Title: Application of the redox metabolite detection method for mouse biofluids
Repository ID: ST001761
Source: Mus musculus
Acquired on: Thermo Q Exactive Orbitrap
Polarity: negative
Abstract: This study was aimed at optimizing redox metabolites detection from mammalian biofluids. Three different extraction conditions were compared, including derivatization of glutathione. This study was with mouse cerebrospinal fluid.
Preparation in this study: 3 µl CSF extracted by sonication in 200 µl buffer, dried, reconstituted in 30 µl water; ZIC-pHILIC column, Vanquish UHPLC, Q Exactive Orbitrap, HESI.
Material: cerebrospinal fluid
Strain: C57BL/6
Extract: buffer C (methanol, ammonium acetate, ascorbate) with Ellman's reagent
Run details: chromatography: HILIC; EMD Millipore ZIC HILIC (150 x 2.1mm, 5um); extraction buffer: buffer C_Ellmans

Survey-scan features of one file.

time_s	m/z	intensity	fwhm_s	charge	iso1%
76	394.970	3.4e6	3	-	-
112	298.947	4.7e6	6	1	4
114	333.019	1.0e7	10	1	15
115	847.018	4.6e6	9	1	42
116	423.003	6.3e7	10	1	19
116	379.013	5.9e7	10	1	16
116	364.997	3.2e7	8	1	13
116	408.987	3.0e7	8	1	18
116	153.999	1.5e7	9	1	7
116	226.021	1.5e7	10	1	9
116	350.981	1.0e7	10	-	-
116	319.003	7.8e6	8	1	16
116	242.017	6.8e6	9	1	9
116	212.005	6.7e6	10	1	7
116	306.990	5.2e6	10	1	13
116	833.000	5.1e6	9	1	35
119	547.972	4.0e6	9	1	24
145	148.995	1.7e7	7	-	-
145	121.000	5.8e6	7	-	-
146	155.987	2.2e7	4	1	6
146	192.014	7.7e6	7	1	8
146	515.985	7.3e6	5	1	23
146	236.004	4.3e6	6	1	10
146	503.985	4.0e6	6	1	23
146	199.977	3.7e6	7	1	8
146	125.989	3.1e6	4	1	6
157	178.993	3.5e7	18	-	-
157	381.984	1.9e7	13	1	13
157	148.995	1.9e7	12	-	-
157	169.993	6.9e6	18	-	-
157	121.000	6.3e6	12	-	-
157	182.988	5.4e6	14	1	6
170	170.003	4.1e6	12	1	9
175	148.995	2.3e7	12	-	-
175	121.000	8.2e6	18	-	-
181	222.984	1.4e7	36	1	9
181	446.976	9.7e6	42	1	17
181	94.982	2.9e6	6	-	-
182	178.994	4.7e7	27	1	7
182	193.009	9.0e6	45	1	8
